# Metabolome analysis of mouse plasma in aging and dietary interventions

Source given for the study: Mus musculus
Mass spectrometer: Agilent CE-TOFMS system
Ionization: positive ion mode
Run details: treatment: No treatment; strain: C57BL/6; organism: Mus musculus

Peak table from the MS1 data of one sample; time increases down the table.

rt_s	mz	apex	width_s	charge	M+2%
838	162.990	4.6e3	13	-	-
838	385.298	2.5e3	24	-	-
839	443.334	4.7e3	319	-	-
839	311.260	4.2e3	9	-	-
839	84.962	3.2e3	106	-	-
839	117.010	2.8e3	11	-	-
839	64.019	2.6e3	21	-	-
840	66.314	6.7e3	8	-	-
840	223.102	2.3e3	63	-	-
840	267.228	2.3e3	12	-	-
841	66.879	3.4e3	6	-	-
842	84.073	2.3e3	3	-	-
842	66.249	7.8e3	7	-	-
842	68.023	4.3e3	10	-	-
843	67.021	3.1e3	4	-	-
844	182.033	3.1e3	35	-	-
844	203.084	2.4e3	7	-	-
844	66.474	5.5e3	4	-	-
844	83.149	2.7e3	13	-	-
845	87.082	2.6e3	25	-	-
846	107.072	3.7e3	42	-	-
848	66.160	1.3e4	13	-	-
848	66.747	3.9e3	4	-	-
848	243.187	3.0e3	15	-	-
848	51.106	2.3e3	73	-	-
850	67.313	2.6e3	7	-	-
851	311.254	4.9e3	58	-	-
851	68.017	4.1e3	19	-	-
851	162.995	3.5e3	19	-	-
852	93.050	3.9e3	24	-	-
852	66.752	3.9e3	9	-	-
852	243.182	2.9e3	7	-	-
852	66.502	5.3e3	9	-	-
853	97.171	3.9e3	62	-	-
853	487.359	3.1e3	123	1	-
853	137.032	2.6e3	177	-	-
854	184.170	3.9e3	3	-	-
854	135.028	3.7e3	81	-	-
854	66.230	8.1e3	7	-	-
854	66.832	3.7e3	11	-	-
856	66.804	3.7e3	6	-	-
857	66.865	3.4e3	4	-	-
858	67.162	3.4e3	5	-	-
858	66.964	3.1e3	5	-	-
859	67.200	3.1e3	3	-	-
860	203.078	3.2e3	28	-	-
861	68.068	2.4e3	6	-	-
862	97.207	2.3e3	5	-	-
862	66.160	1.3e4	6	-	-
863	67.271	2.7e3	5	-	-
864	66.206	8.9e3	7	-	-
864	65.780	1.3e4	6	-	-
865	65.986	9.0e3	5	-	-
866	129.029	9.9e3	5	-	-
866	67.503	2.3e3	4	-	-
868	203.078	2.7e3	45	-	-
869	68.019	4.0e3	13	-	-
869	183.211	2.4e3	23	-	-
869	97.216	2.3e3	3	-	-
870	297.238	2.8e3	7	-	-
870	83.149	2.5e3	3	-	-
870	162.990	5.0e3	29	-	-
870	297.245	2.4e3	13	-	-
871	116.996	5.4e3	25	-	-
871	67.167	3.3e3	5	-	-
872	66.799	3.8e3	10	-	-
872	182.032	3.4e3	15	-	-
872	67.313	2.6e3	10	-	-
872	385.298	2.3e3	17	-	-
872	487.358	2.9e3	13	-	-
874	64.979	2.6e3	5	-	-
874	165.007	2.8e3	11	-	-
877	66.559	4.7e3	7	-	-
877	429.319	2.3e3	45	-	-
878	66.019	8.5e3	7	-	-
878	161.059	4.0e3	529	-	-
878	162.990	3.3e3	9	-	-
880	385.290	2.4e3	14	-	-
881	68.071	2.5e3	8	-	-
883	65.794	1.3e4	5	-	-
883	297.239	2.3e3	3	-	-
884	101.009	2.5e3	11	-	-
884	66.516	5.0e3	7	-	-
885	93.053	4.3e3	15	-	-
886	129.033	9.4e3	12	-	-
886	216.197	5.0e3	5	-	-
886	67.025	3.2e3	7	-	-
886	55.037	1.1e4	13	-	-
886	68.998	5.9e3	142	-	-
886	66.686	4.2e3	5	-	-
886	68.023	3.9e3	9	-	-
886	107.069	3.5e3	8	-	-
887	67.389	2.4e3	4	-	-
887	117.010	2.4e3	4	-	-
888	66.361	6.3e3	5	-	-
888	311.254	4.3e3	30	-	-
888	297.239	2.8e3	6	-	-
888	164.985	2.3e3	3	-	-
889	116.986	3.8e3	4	-	-
889	165.015	2.4e3	3	-	-
891	104.071	8.8e3	6	-	-
891	67.161	3.9e3	9	-	-
891	385.290	2.5e3	19	-	-
891	64.904	2.3e3	5	-	-
892	66.371	5.9e3	5	-	-
892	162.995	3.5e3	22	-	-
892	67.219	3.0e3	11	-	-
892	165.007	2.3e3	5	-	-
892	93.050	4.2e3	7	-	-
892	66.794	3.7e3	7	-	-
894	101.013	2.4e3	5	-	-
894	67.370	2.4e3	6	-	-
894	244.097	2.9e3	5	-	-
895	65.986	8.9e3	6	-	-
895	66.253	8.1e3	15	-	-
895	66.408	6.1e3	7	-	-
895	182.033	2.9e3	34	-	-
895	197.229	2.3e3	133	-	-
895	67.465	2.3e3	11	-	-
897	202.182	2.5e3	7	-	-
898	116.996	5.4e3	38	-	-
898	101.009	2.5e3	9	-	-
900	66.432	5.7e3	5	-	-
900	66.033	8.5e3	7	-	-
900	66.015	8.4e3	7	-	-
901	125.043	2.4e3	8	-	-
902	116.986	4.4e3	7	-	-
902	223.102	2.2e3	33	-	-
902	66.029	8.3e3	5	-	-
902	164.984	2.3e3	14	-	-
903	68.023	4.3e3	9	-	-
903	162.995	4.1e3	7	-	-
903	87.081	2.6e3	111	-	-
904	165.014	2.6e3	14	-	-
904	107.069	3.3e3	3	-	-
905	135.024	3.5e3	8	-	-
906	66.314	6.6e3	3	-	-
906	97.173	3.8e3	15	-	-
906	67.361	2.4e3	8	-	-
907	151.094	5.2e3	390	-	-
907	97.202	3.3e3	8	-	-
908	311.254	4.6e3	17	-	-
908	251.073	2.7e3	117	-	-
908	297.239	2.5e3	7	-	-
909	64.984	2.7e3	7	-	-
910	129.029	9.5e3	6	-	-
910	67.432	2.3e3	9	-	-
911	107.072	3.6e3	13	-	-
911	297.245	2.6e3	34	-	-
912	64.022	2.4e3	8	-	-
912	64.942	2.3e3	4	-	-
913	93.050	4.3e3	18	-	-
914	137.032	2.4e3	45	-	-
914	66.582	4.6e3	6	-	-
914	385.297	2.5e3	7	-	-
914	64.867	2.3e3	9	-	-
915	66.436	5.7e3	9	-	-
916	201.111	2.4e3	7	-	-
916	67.389	2.5e3	7	-	-
917	66.277	6.9e3	7	-	-
917	67.275	2.9e3	13	-	-
918	83.149	2.7e3	47	-	-
918	66.230	7.9e3	5	-	-
918	162.995	3.7e3	14	-	-
918	66.945	3.2e3	6	-	-
919	68.021	4.4e3	31	-	-
919	165.008	2.5e3	9	-	-
920	66.253	7.5e3	10	-	-
920	311.254	4.8e3	19	-	-
920	67.299	2.8e3	4	-	-
921	129.033	9.6e3	41	-	-
922	240.145	3.3e3	5	-	-
922	65.958	9.1e3	5	-	-
922	93.054	3.8e3	13	-	-
922	51.106	2.4e3	27	-	-
924	385.297	2.3e3	6	-	-
924	66.587	4.7e3	5	-	-
926	65.818	1.1e4	3	-	-
926	246.210	4.9e3	11	-	-
926	93.050	4.4e3	39	-	-
926	66.907	3.3e3	7	-	-
926	107.069	3.7e3	3	-	-
928	66.248	7.7e3	10	-	-
928	72.081	7.4e3	7	-	-
928	252.180	7.1e3	6	-	-
928	66.719	4.0e3	7	-	-
928	140.071	3.6e3	6	-	-
929	162.995	4.0e3	20	-	-
930	55.037	1.1e4	5	-	-
930	66.549	4.8e3	4	-	-
930	182.037	3.0e3	5	-	-
930	165.008	2.6e3	12	-	-
932	65.902	9.9e3	5	-	-
932	66.160	1.3e4	13	-	-
932	66.483	5.2e3	6	-	-
933	107.072	3.5e3	9	-	-
934	67.025	3.1e3	7	-	-
935	65.785	1.3e4	5	-	-
936	66.851	3.4e3	12	-	-
938	355.287	5.4e3	5	-	-
938	311.260	4.2e3	4	-	-
939	64.018	3.0e3	191	-	-
939	165.007	2.5e3	8	-	-
940	66.418	5.8e3	5	-	-
941	116.996	4.9e3	18	-	-
941	258.210	4.3e3	5	-	-
941	203.078	2.7e3	31	-	-
941	137.032	2.5e3	41	-	-
942	66.728	3.9e3	3	-	-
942	107.069	3.9e3	7	-	-
942	101.013	2.5e3	5	-	-
944	66.244	8.0e3	8	-	-
947	266.199	3.4e3	6	-	-
947	67.002	3.2e3	7	-	-
948	86.098	2.7e3	6	-	-
948	201.112	2.4e3	30	-	-
948	162.991	3.9e3	17	-	-
949	66.898	3.6e3	5	-	-
950	107.069	3.5e3	7	-	-
950	101.009	2.4e3	11	-	-
951	66.441	5.6e3	5	-	-
952	130.086	7.1e3	5	-	-
952	116.986	5.1e3	7	-	-
952	182.033	3.2e3	38	-	-
952	272.188	2.4e3	5	-	-
952	385.290	2.4e3	4	-	-
953	251.073	2.7e3	47	-	-
953	117.010	2.7e3	6	-	-
954	165.008	2.6e3	3	-	-
954	107.072	3.4e3	21	-	-
955	66.508	5.3e3	6	-	-
955	67.323	2.6e3	7	-	-
956	154.085	2.4e3	6	-	-
957	266.199	5.2e3	5	-	-
957	86.098	4.5e3	6	-	-
957	67.171	3.3e3	3	-	-
957	165.014	2.5e3	4	-	-
958	93.053	3.7e3	7	-	-
959	66.625	4.4e3	8	-	-
961	65.996	8.8e3	5	-	-
961	101.013	2.5e3	19	-	-
962	55.037	1.0e4	17	-	-
962	165.007	2.3e3	3	-	-
963	65.939	9.6e3	7	-	-
963	66.926	3.4e3	10	-	-
964	162.995	4.0e3	19	-	-
964	93.050	4.0e3	9	-	-
964	385.291	2.4e3	6	1	-
965	67.209	2.9e3	8	-	-
966	93.053	3.8e3	5	-	-
966	67.190	3.1e3	8	-	-
968	129.033	9.7e3	39	-	-
968	138.054	2.8e3	5	-	-
969	66.296	6.8e3	5	-	-
970	68.023	3.9e3	14	-	-
971	107.072	3.4e3	39	-	-
971	135.024	3.1e3	3	-	-
972	302.198	3.8e3	7	-	-
972	66.870	3.4e3	7	-	-
973	66.347	6.3e3	5	-	-
974	67.394	2.4e3	6	-	-
974	116.996	4.7e3	7	-	-
975	311.260	4.1e3	7	-	-
976	67.025	3.4e3	10	-	-
976	122.059	2.3e3	81	-	-
976	51.106	2.3e3	93	-	-
978	67.327	2.4e3	7	-	-
979	413.323	3.9e3	142	-	-
979	68.019	3.9e3	9	-	-
979	316.278	3.3e3	9	-	-
980	129.029	9.7e3	8	-	-
980	65.939	9.7e3	4	-	-
980	64.022	3.0e3	7	-	-
980	64.980	2.8e3	7	-	-
980	67.384	2.5e3	7	-	-
981	67.351	2.4e3	5	-	-
982	297.238	3.0e3	3	-	-
983	162.990	3.7e3	13	-	-
983	87.081	2.4e3	19	-	-
984	116.986	4.5e3	8	-	-
984	117.010	2.9e3	8	-	-
984	66.441	5.9e3	5	-	-
985	68.023	4.0e3	13	-	-
985	165.007	3.0e3	12	-	-
986	385.297	2.3e3	28	-	-
986	223.102	2.3e3	19	-	-
986	182.032	3.0e3	26	-	-
987	66.160	1.2e4	3	-	-
987	137.032	2.3e3	43	-	-
988	129.033	9.6e3	29	-	-
989	223.107	2.3e3	6	-	-
990	311.260	4.1e3	4	-	-
990	162.995	3.8e3	11	-	-
990	152.047	3.3e3	232	-	-
991	101.009	2.5e3	17	-	-
992	55.037	1.0e4	17	-	-
992	165.007	2.5e3	5	-	-
993	203.078	2.7e3	51	-	-
994	152.052	5.4e3	6	-	-
997	169.059	5.5e3	7	-	-
997	116.991	4.8e3	4	-	-
997	130.051	4.7e3	7	-	-
997	217.044	3.7e3	7	-	-
998	147.447	2.9e3	5	-	-
998	67.002	3.3e3	6	-	-
1002	66.898	3.4e3	5	-	-
1002	68.072	2.6e3	9	-	-
1003	68.020	4.0e3	21	-	-
1006	66.324	6.8e3	7	-	-
1006	93.053	3.7e3	9	-	-
1006	67.446	2.3e3	9	-	-
1006	129.029	9.8e3	9	-	-
1006	311.254	4.9e3	9	-	-
1006	67.025	3.0e3	5	-	-
1007	66.230	8.6e3	6	-	-
1007	165.014	2.5e3	11	-	-
1008	93.050	4.2e3	65	-	-
1008	107.069	3.2e3	5	-	-
1009	66.160	1.2e4	7	-	-
1009	147.041	7.2e3	38	-	-
1010	116.996	5.0e3	41	-	-
1012	66.639	4.4e3	5	-	-
1012	107.072	3.5e3	16	-	-
1012	66.286	7.0e3	7	-	-
1013	97.172	5.1e3	71	-	-
1013	97.202	3.3e3	5	-	-
1013	83.149	2.8e3	24	-	-
1014	55.037	1.0e4	7	-	-
1014	104.071	6.0e3	6	-	-
1015	66.615	4.5e3	3	-	-
1015	162.990	3.3e3	3	-	-
1015	487.366	3.1e3	5	-	-
1016	66.160	1.3e4	12	-	-
1016	385.297	2.3e3	6	-	-
1016	65.874	1.1e4	7	-	-
1016	66.775	4.0e3	5	-	-
1017	201.117	2.3e3	7	-	-
1018	68.072	2.6e3	4	-	-
1018	162.078	2.6e3	5	-	-
1018	162.995	3.7e3	3	-	-
1018	64.023	2.4e3	5	-	-
1019	67.171	3.3e3	7	-	-
1020	241.034	1.0e4	7	1	15
1020	64.979	2.6e3	9	-	-
1020	385.291	2.5e3	30	-	-
1021	66.672	4.0e3	8	-	-
1022	129.029	1.0e4	13	-	-
1023	162.991	3.8e3	7	-	-
1024	165.015	2.3e3	8	-	-
1026	177.105	5.3e3	6	-	-
1026	66.319	6.6e3	5	-	-
1026	97.212	2.3e3	3	-	-
1027	201.111	2.3e3	11	-	-
1028	182.032	3.1e3	43	-	-
1028	55.037	1.1e4	11	-	-
1028	251.073	2.6e3	55	-	-
1032	87.079	2.4e3	9	-	-
1032	66.422	5.8e3	4	-	-
1032	385.290	2.4e3	5	-	-
1033	311.254	4.4e3	23	-	-
1033	68.023	3.6e3	5	-	-
1035	66.554	4.9e3	5	-	-
1035	413.323	3.6e3	61	-	-
1035	107.072	3.3e3	16	-	-
1035	101.012	2.5e3	10	-	-
1036	66.160	1.3e4	4	-	-
1036	129.033	1.0e4	20	-	-
1036	288.263	6.0e3	69	-	-
1036	51.106	2.4e3	54	-	-
1036	55.037	1.0e4	17	-	-
1037	66.230	8.0e3	17	-	-
1037	66.253	7.4e3	6	-	-
1037	376.235	5.8e3	7	-	-
1038	101.009	2.8e3	55	-	-
1038	385.297	2.5e3	17	-	-
1039	413.330	3.2e3	11	-	-
1040	66.530	4.9e3	5	-	-
1040	311.260	4.2e3	21	-	-
1040	66.503	5.1e3	7	-	-
1040	162.990	3.6e3	9	-	-
1041	66.681	4.2e3	5	-	-
1041	68.019	3.8e3	6	-	-
1041	297.245	2.8e3	56	-	-
1042	64.942	2.3e3	5	-	-
1042	418.156	2.6e3	7	-	-
1043	311.254	4.4e3	9	-	-
1043	87.081	2.9e3	47	-	-
1044	66.181	1.3e4	3	-	-
1044	147.047	6.6e3	29	-	-
1044	83.149	2.5e3	21	-	-
1044	201.112	2.3e3	9	-	-
1045	129.029	9.9e3	9	-	-
1045	66.625	4.4e3	8	-	-
1045	164.984	2.4e3	15	-	-
1046	165.015	2.6e3	15	-	-
1048	140.071	5.7e3	7	-	-
1048	257.147	5.5e3	7	-	-
1048	66.521	5.1e3	11	-	-
1048	251.073	2.7e3	26	-	-
1048	67.323	2.6e3	5	-	-
